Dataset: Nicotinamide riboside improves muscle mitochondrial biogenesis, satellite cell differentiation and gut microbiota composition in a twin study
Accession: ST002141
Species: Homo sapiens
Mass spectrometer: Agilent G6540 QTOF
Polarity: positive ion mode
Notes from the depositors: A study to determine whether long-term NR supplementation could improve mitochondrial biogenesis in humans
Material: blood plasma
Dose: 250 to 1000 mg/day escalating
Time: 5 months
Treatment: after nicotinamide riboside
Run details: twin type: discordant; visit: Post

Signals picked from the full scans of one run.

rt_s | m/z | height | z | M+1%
340 | 453.394 | 4.3e2 | - | -
341 | 294.939 | 1.5e3 | - | -
341 | 362.927 | 1.5e3 | - | -
341 | 173.078 | 9.4e2 | - | -
341 | 216.923 | 8.6e2 | - | -
341 | 198.160 | 6.7e2 | - | -
341 | 685.436 | 4.7e2 | - | -
342 | 189.123 | 1.0e3 | - | -
342 | 80.947 | 7.5e2 | - | -
342 | 195.185 | 5.5e2 | - | -
342 | 143.154 | 4.5e2 | - | -
342 | 133.983 | 4.5e2 | - | -
342 | 193.144 | 7.8e2 | - | -
342 | 129.102 | 6.8e2 | - | -
342 | 139.049 | 3.9e2 | - | -
342 | 428.382 | 3.9e2 | - | -
343 | 231.145 | 1.6e3 | - | -
343 | 129.066 | 1.1e3 | - | -
343 | 56.049 | 9.4e2 | - | -
343 | 784.526 | 8.5e2 | 1 | 50
343 | 707.490 | 5.7e2 | - | -
343 | 242.221 | 5.3e2 | - | -
343 | 644.491 | 3.9e2 | - | -
343 | 614.483 | 1.0e3 | 1 | 30
343 | 89.060 | 5.3e2 | - | -
343 | 227.153 | 4.9e2 | - | -
343 | 363.306 | 4.5e2 | - | -
344 | 295.213 | 4.1e2 | - | -
344 | 174.125 | 3.9e2 | - | -
345 | 227.176 | 7.3e2 | - | -
345 | 226.159 | 6.9e2 | - | -
345 | 336.318 | 5.0e2 | - | -
345 | 244.193 | 4.3e2 | - | -
345 | 155.082 | 4.3e2 | - | -
345 | 708.505 | 3.9e2 | - | -
345 | 227.173 | 4.6e2 | - | -
345 | 198.157 | 4.4e2 | - | -
346 | 139.123 | 1.1e3 | - | -
346 | 339.038 | 4.8e2 | - | -
346 | 130.159 | 2.0e3 | - | -
346 | 148.097 | 6.6e2 | - | -
346 | 527.434 | 6.0e2 | - | -
346 | 210.160 | 5.4e2 | - | -
346 | 234.222 | 3.8e2 | - | -
347 | 136.048 | 1.7e3 | - | -
347 | 114.066 | 1.1e3 | - | -
348 | 452.394 | 1.4e3 | - | -
348 | 170.032 | 9.5e2 | - | -
348 | 150.113 | 8.9e2 | - | -
348 | 176.040 | 8.3e2 | - | -
348 | 309.226 | 3.9e2 | - | -
348 | 159.112 | 1.3e3 | - | -
348 | 196.126 | 4.5e2 | - | -
348 | 212.175 | 4.4e2 | - | -
349 | 168.123 | 8.8e2 | - | -
349 | 378.325 | 4.0e2 | - | -
349 | 259.092 | 4.9e2 | - | -
349 | 167.013 | 4.7e2 | - | -
349 | 497.423 | 4.2e2 | - | -
349 | 409.369 | 4.2e2 | - | -
349 | 361.018 | 4.1e2 | - | -
349 | 173.078 | 3.9e2 | - | -
350 | 198.159 | 1.1e3 | - | -
351 | 212.146 | 9.2e2 | - | -
351 | 203.104 | 6.2e2 | - | -
351 | 428.390 | 6.2e2 | - | -
351 | 162.075 | 6.0e2 | - | -
351 | 377.325 | 5.5e2 | - | -
351 | 406.105 | 4.8e2 | - | -
351 | 385.350 | 4.7e2 | - | -
351 | 149.024 | 4.5e2 | - | -
351 | 134.967 | 4.0e2 | - | -
351 | 86.060 | 1.4e3 | - | -
351 | 180.087 | 1.3e3 | - | -
351 | 427.389 | 1.1e3 | - | -
351 | 161.092 | 9.4e2 | - | -
351 | 189.088 | 8.5e2 | - | -
351 | 116.071 | 8.1e2 | - | -
351 | 244.191 | 6.6e2 | - | -
351 | 752.503 | 6.3e2 | - | -
351 | 145.076 | 5.3e2 | - | -
351 | 169.098 | 4.4e2 | - | -
351 | 139.050 | 4.4e2 | - | -
351 | 395.167 | 4.1e2 | - | -
351 | 688.518 | 3.8e2 | - | -
352 | 266.220 | 7.6e2 | - | -
352 | 138.058 | 7.3e2 | - | -
352 | 245.948 | 5.8e2 | - | -
352 | 381.342 | 4.0e2 | - | -
353 | 310.311 | 2.1e3 | - | -
353 | 211.105 | 9.9e2 | - | -
353 | 173.090 | 6.2e2 | - | -
353 | 428.336 | 4.4e2 | - | -
353 | 615.487 | 4.2e2 | - | -
353 | 198.127 | 2.3e3 | - | -
353 | 584.472 | 7.5e2 | - | -
353 | 223.154 | 5.1e2 | - | -
353 | 243.291 | 5.0e2 | - | -
353 | 203.064 | 4.9e2 | - | -
353 | 171.149 | 4.4e2 | - | -
354 | 198.088 | 1.7e3 | - | -
354 | 213.125 | 1.0e3 | - | -
354 | 212.173 | 4.6e2 | - | -
354 | 226.182 | 5.6e2 | - | -
355 | 140.043 | 1.1e3 | - | -
355 | 76.039 | 9.2e2 | - | -
355 | 145.985 | 7.8e2 | - | -
355 | 101.034 | 6.6e2 | - | -
355 | 425.368 | 4.9e2 | - | -
356 | 147.113 | 1.6e3 | - | -
356 | 193.142 | 9.2e2 | - | -
356 | 295.214 | 4.7e2 | - | -
356 | 141.067 | 4.4e2 | - | -
356 | 317.056 | 8.7e2 | - | -
356 | 600.467 | 6.5e2 | - | -
356 | 152.117 | 4.5e2 | - | -
357 | 148.097 | 7.7e2 | - | -
357 | 316.322 | 4.9e2 | - | -
357 | 142.948 | 4.4e2 | - | -
357 | 336.315 | 6.2e2 | - | -
357 | 226.179 | 5.8e2 | - | -
357 | 243.288 | 5.3e2 | - | -
357 | 272.232 | 4.2e2 | - | -
358 | 170.128 | 4.2e2 | - | -
359 | 142.097 | 5.8e2 | - | -
359 | 216.970 | 4.4e2 | - | -
359 | 134.967 | 3.9e2 | - | -
359 | 56.049 | 2.0e3 | - | -
359 | 189.087 | 8.6e2 | - | -
359 | 571.461 | 6.8e2 | - | -
359 | 469.391 | 5.7e2 | - | -
359 | 256.174 | 5.4e2 | - | -
359 | 124.039 | 4.2e2 | - | -
359 | 572.236 | 3.8e2 | - | -
360 | 164.030 | 1.8e3 | - | -
360 | 173.092 | 9.1e2 | - | -
360 | 146.081 | 7.9e2 | - | -
360 | 171.076 | 7.7e2 | - | -
360 | 176.106 | 6.2e2 | - | -
360 | 223.154 | 4.2e2 | - | -
360 | 196.126 | 3.8e2 | - | -
360 | 276.195 | 5.2e2 | - | -
361 | 227.174 | 9.5e2 | - | -
361 | 199.130 | 8.0e2 | - | -
361 | 203.063 | 6.0e2 | - | -
361 | 112.039 | 4.3e2 | - | -
361 | 157.134 | 3.9e2 | - | -
362 | 197.090 | 8.1e2 | - | -
362 | 214.180 | 4.1e2 | - | -
362 | 203.113 | 8.7e2 | - | -
362 | 114.065 | 6.3e2 | - | -
363 | 380.337 | 1.1e3 | - | -
363 | 222.112 | 9.6e2 | - | -
363 | 702.531 | 4.7e2 | - | -
364 | 184.071 | 9.9e2 | - | -
364 | 155.081 | 7.6e2 | - | -
364 | 138.059 | 7.4e2 | - | -
364 | 288.231 | 4.4e2 | - | -
364 | 424.363 | 1.4e3 | - | -
365 | 708.502 | 5.6e2 | - | -
365 | 308.292 | 5.4e2 | - | -
365 | 262.127 | 5.1e2 | - | -
365 | 350.326 | 1.4e3 | - | -
365 | 436.339 | 8.1e2 | - | -
365 | 312.325 | 7.6e2 | - | -
366 | 382.380 | 1.2e3 | - | -
366 | 435.321 | 9.6e2 | - | -
366 | 142.947 | 4.7e2 | - | -
366 | 138.055 | 4.2e2 | - | -
366 | 196.146 | 4.0e2 | - | -
367 | 180.087 | 1.0e3 | - | -
367 | 394.165 | 9.2e2 | - | -
367 | 157.132 | 3.8e2 | - | -
367 | 146.082 | 4.9e2 | - | -
367 | 161.093 | 4.1e2 | - | -
367 | 173.128 | 3.9e2 | - | -
368 | 311.314 | 6.0e2 | - | -
368 | 409.371 | 5.5e2 | - | -
368 | 166.123 | 4.0e2 | - | -
368 | 103.050 | 3.9e2 | - | -
368 | 672.526 | 3.8e2 | - | -
368 | 143.154 | 3.8e2 | - | -
368 | 364.341 | 1.0e3 | - | -
368 | 483.409 | 7.1e2 | - | -
368 | 244.193 | 6.6e2 | - | -
368 | 226.157 | 5.8e2 | - | -
369 | 336.313 | 7.3e2 | - | -
369 | 565.565 | 6.3e2 | - | -
369 | 377.327 | 5.3e2 | - | -
369 | 428.383 | 4.4e2 | - | -
369 | 182.984 | 4.4e2 | - | -
370 | 125.107 | 2.0e3 | - | -
370 | 109.075 | 7.4e2 | - | -
370 | 167.012 | 5.5e2 | - | -
370 | 663.453 | 1.3e3 | - | -
370 | 276.196 | 8.6e2 | - | -
370 | 152.038 | 7.0e2 | - | -
370 | 413.267 | 5.0e2 | - | -
371 | 139.050 | 4.7e2 | - | -
371 | 266.224 | 4.7e2 | - | -
371 | 229.197 | 4.2e2 | - | -
371 | 384.396 | 3.9e2 | - | -
371 | 223.987 | 8.9e2 | - | -
372 | 391.284 | 2.4e3 | - | -
372 | 284.295 | 1.5e3 | - | -
372 | 90.976 | 4.0e2 | - | -
373 | 251.186 | 5.6e2 | - | -
373 | 185.126 | 4.6e2 | - | -
373 | 208.132 | 4.9e2 | - | -
374 | 129.139 | 5.6e2 | - | -
374 | 250.178 | 4.7e2 | - | -
374 | 145.097 | 4.0e2 | - | -
374 | 156.114 | 3.9e2 | - | -
374 | 195.149 | 3.9e2 | - | -
375 | 312.326 | 7.4e2 | - | -
375 | 541.446 | 5.6e2 | - | -
375 | 244.190 | 7.1e2 | - | -
375 | 150.113 | 6.1e2 | - | -
375 | 173.076 | 5.5e2 | - | -
375 | 242.222 | 5.1e2 | - | -
375 | 322.285 | 4.9e2 | - | -
375 | 149.023 | 4.5e2 | - | -
376 | 383.397 | 1.1e3 | - | -
376 | 162.076 | 7.6e2 | - | -
376 | 155.081 | 4.7e2 | - | -
376 | 227.154 | 4.6e2 | - | -
376 | 124.039 | 4.2e2 | - | -
376 | 80.948 | 4.2e2 | - | -
376 | 513.421 | 3.9e2 | - | -
376 | 223.989 | 1.2e3 | - | -
376 | 90.935 | 5.3e2 | - | -
376 | 169.093 | 5.1e2 | - | -
376 | 141.066 | 4.9e2 | - | -
376 | 351.330 | 4.9e2 | - | -
376 | 628.498 | 4.0e2 | - | -
377 | 227.175 | 7.7e2 | - | -
377 | 272.234 | 6.7e2 | - | -
377 | 203.059 | 4.0e2 | - | -
378 | 452.395 | 1.0e3 | - | -
378 | 359.091 | 1.2e3 | - | -
378 | 196.145 | 5.8e2 | - | -
378 | 546.024 | 5.6e2 | - | -
378 | 527.142 | 4.6e2 | - | -
379 | 478.038 | 2.2e3 | 1 | 27
379 | 347.065 | 2.1e3 | - | -
379 | 229.118 | 2.1e3 | - | -
379 | 477.161 | 2.0e3 | - | -
379 | 184.145 | 2.0e3 | - | -
379 | 159.149 | 2.0e3 | - | -
379 | 151.048 | 1.9e3 | - | -
379 | 152.032 | 1.5e3 | - | -
379 | 346.057 | 1.4e3 | - | -
379 | 288.290 | 1.4e3 | - | -
379 | 337.109 | 1.1e3 | - | -
379 | 510.113 | 1.1e3 | - | -
379 | 499.142 | 1.0e3 | - | -
379 | 167.021 | 9.3e2 | - | -
379 | 264.119 | 9.0e2 | - | -
379 | 810.529 | 6.7e2 | - | -
379 | 521.124 | 6.2e2 | - | -
379 | 646.090 | 5.2e2 | - | -
379 | 682.158 | 4.3e2 | - | -
379 | 488.132 | 1.7e3 | - | -
379 | 492.125 | 1.7e3 | - | -
379 | 331.093 | 1.3e3 | - | -
379 | 514.108 | 1.3e3 | - | -
379 | 369.046 | 1.1e3 | - | -
379 | 193.141 | 8.4e2 | - | -
379 | 643.270 | 6.9e2 | - | -
379 | 198.160 | 6.5e2 | - | -
379 | 537.100 | 5.7e2 | - | -
379 | 371.049 | 4.7e2 | - | -
379 | 205.121 | 4.2e2 | - | -
380 | 809.522 | 7.8e2 | - | -
380 | 416.146 | 5.7e2 | - | -
380 | 210.076 | 5.1e2 | - | -
380 | 59.060 | 3.9e2 | - | -
381 | 208.134 | 6.7e2 | - | -
381 | 225.132 | 5.5e2 | - | -
381 | 157.134 | 4.7e2 | - | -
381 | 89.060 | 3.9e2 | - | -
381 | 227.170 | 8.7e2 | - | -
381 | 170.127 | 4.9e2 | - | -
382 | 105.954 | 1.6e3 | - | -
382 | 309.987 | 6.4e2 | - | -
382 | 193.144 | 6.0e2 | - | -
382 | 391.342 | 4.1e2 | - | -
382 | 190.119 | 2.0e3 | - | -
382 | 139.050 | 5.1e2 | - | -
382 | 272.235 | 4.1e2 | - | -
383 | 226.180 | 5.6e2 | - | -
383 | 708.500 | 4.9e2 | - | -
383 | 317.052 | 4.1e2 | - | -
383 | 295.209 | 4.0e2 | - | -
384 | 383.393 | 7.7e2 | - | -
384 | 132.076 | 4.7e2 | - | -
384 | 644.495 | 4.1e2 | - | -
384 | 493.085 | 6.4e2 | - | -
384 | 280.096 | 6.3e2 | - | -
384 | 492.079 | 4.1e2 | - | -
385 | 390.983 | 7.3e2 | - | -
385 | 1082.995 | 6.9e2 | 1 | 68
385 | 377.327 | 5.1e2 | - | -
385 | 1429.006 | 4.3e2 | - | -
386 | 480.074 | 1.3e3 | - | -
386 | 823.066 | 1.1e3 | - | -
386 | 143.118 | 7.3e2 | - | -
386 | 712.004 | 7.0e2 | - | -
386 | 237.232 | 6.8e2 | - | -
386 | 165.110 | 5.2e2 | - | -
386 | 184.072 | 5.1e2 | - | -
386 | 239.148 | 5.0e2 | - | -
386 | 409.369 | 4.0e2 | - | -
386 | 132.066 | 1.1e3 | - | -
386 | 428.337 | 6.5e2 | - | -
386 | 116.035 | 6.2e2 | - | -
386 | 146.080 | 5.7e2 | - | -
386 | 1422.987 | 5.5e2 | - | -
386 | 150.112 | 5.1e2 | - | -
386 | 229.194 | 4.3e2 | - | -
386 | 1114.933 | 4.2e2 | - | -
386 | 1074.972 | 3.9e2 | 1 | 98
387 | 1384.038 | 2.3e3 | 1 | 75
387 | 1436.955 | 1.6e3 | 1 | 131
387 | 1383.034 | 1.6e3 | - | -
387 | 150.076 | 1.1e3 | - | -
387 | 716.010 | 1.1e3 | - | -
387 | 1435.956 | 1.1e3 | - | -
387 | 1382.035 | 8.7e2 | - | -
387 | 225.129 | 4.9e2 | - | -
387 | 1036.032 | 2.0e3 | - | -
387 | 1035.027 | 9.3e2 | - | -
387 | 303.027 | 6.9e2 | - | -
387 | 1381.036 | 5.3e2 | - | -
387 | 235.092 | 5.0e2 | - | -
387 | 247.093 | 4.6e2 | - | -
387 | 887.006 | 4.2e2 | 2 | 80
387 | 876.521 | 4.2e2 | - | -
388 | 1059.007 | 1.5e3 | - | -
388 | 1406.020 | 1.5e3 | 1 | 68
388 | 1091.951 | 8.5e2 | 1 | 99
388 | 787.950 | 7.8e2 | - | -
388 | 703.519 | 6.1e2 | - | -
388 | 266.221 | 5.7e2 | - | -
388 | 1403.013 | 5.6e2 | 1 | 86
388 | 1459.932 | 5.0e2 | - | -
388 | 1060.523 | 4.3e2 | - | -
388 | 111.055 | 4.0e2 | - | -
388 | 141.065 | 4.0e2 | - | -
388 | 679.510 | 3.9e2 | - | -
389 | 231.098 | 1.0e3 | - | -
389 | 786.955 | 5.3e2 | - | -
389 | 145.985 | 5.3e2 | - | -
389 | 730.976 | 5.1e2 | - | -
389 | 1434.960 | 5.0e2 | - | -
389 | 875.511 | 4.9e2 | 2 | 106
389 | 282.280 | 4.7e2 | - | -
389 | 72.080 | 4.5e2 | - | -
389 | 483.405 | 4.3e2 | - | -
389 | 257.223 | 4.2e2 | - | -
389 | 1234.026 | 4.0e2 | - | -
389 | 1440.978 | 3.9e2 | - | -
389 | 639.105 | 3.8e2 | - | -
389 | 690.023 | 1.3e3 | - | -
389 | 311.124 | 1.2e3 | - | -
389 | 344.014 | 1.2e3 | - | -
389 | 370.001 | 8.1e2 | - | -
389 | 1058.009 | 6.8e2 | - | -
389 | 145.076 | 5.8e2 | - | -
389 | 336.313 | 5.1e2 | - | -
389 | 689.018 | 4.0e2 | - | -
390 | 1405.014 | 9.8e2 | - | -
390 | 381.986 | 7.7e2 | - | -
390 | 789.995 | 5.0e2 | - | -
390 | 1460.947 | 4.9e2 | - | -
390 | 746.944 | 4.6e2 | - | -
390 | 273.040 | 4.1e2 | - | -
390 | 469.391 | 3.9e2 | - | -
390 | 367.992 | 2.0e3 | - | -
390 | 713.003 | 8.9e2 | - | -
390 | 1081.993 | 6.9e2 | - | -
390 | 809.932 | 6.6e2 | - | -
390 | 302.020 | 6.1e2 | - | -
390 | 516.102 | 4.5e2 | - | -
391 | 487.946 | 1.4e3 | - | -
391 | 1057.014 | 4.4e2 | - | -
391 | 333.301 | 3.9e2 | - | -
392 | 735.984 | 8.3e2 | - | -
392 | 232.014 | 8.2e2 | - | -
392 | 389.974 | 6.2e2 | - | -
392 | 125.090 | 5.7e2 | - | -
392 | 1080.988 | 5.4e2 | - | -
392 | 125.986 | 4.6e2 | - | -
392 | 1113.927 | 4.5e2 | - | -
392 | 734.986 | 4.2e2 | - | -
392 | 227.175 | 7.4e2 | - | -
392 | 244.195 | 5.8e2 | - | -
392 | 193.145 | 5.6e2 | - | -
393 | 113.071 | 1.8e3 | - | -
393 | 867.114 | 1.6e3 | - | -
